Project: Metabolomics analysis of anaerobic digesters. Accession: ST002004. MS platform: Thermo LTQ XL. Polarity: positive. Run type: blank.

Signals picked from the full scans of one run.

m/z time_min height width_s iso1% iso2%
60.044 0.08 3.0e5 4 - -
100.112 0.11 5.7e3 29 - -
111.066 0.13 9.4e3 10 - -
60.044 0.14 3.5e5 6 - -
64.015 0.17 2.5e5 4 - -
83.060 0.22 1.7e4 7 - -
164.110 0.27 1.4e5 10 - -
113.045 0.27 5.4e3 24 - -
177.043 0.30 5.3e3 13 - -
60.044 0.32 3.3e5 6 - -
354.284 0.32 5.0e3 39 - -
112.895 0.35 1.0e4 15 - -
158.153 0.35 5.2e3 30 - -
60.044 0.37 3.3e5 6 - -
59.060 0.37 2.2e5 6 2 -
286.108 0.37 1.6e4 10 - -
96.921 0.37 1.1e4 12 - -
120.966 0.37 7.5e3 18 - -
60.044 0.41 3.0e5 5 2 -
120.966 0.41 5.9e3 7 - -
713.067 0.41 4.8e3 25 - -
326.066 0.43 7.2e3 35 - -
196.844 0.43 6.3e3 8 - -
79.029 0.43 4.9e3 24 - -
171.149 0.48 9.5e4 31 - -
113.046 0.48 6.3e3 32 - -
164.109 0.49 1.3e5 20 - -
118.086 0.49 1.1e4 18 - -
199.188 0.49 6.5e3 38 - -
375.250 0.49 5.7e3 25 - -
286.107 0.52 1.3e4 23 - -
60.044 0.54 3.3e5 3 - -
427.377 0.54 3.9e4 5 20 -
444.404 0.54 5.5e3 4 - -
64.015 0.57 3.5e5 6 - -
377.213 0.57 7.7e3 6 - -
81.044 0.60 6.6e3 32 - -
467.952 0.60 4.8e3 9 - -
82.052 0.62 6.4e3 71 - -
59.060 0.64 2.5e5 9 - -
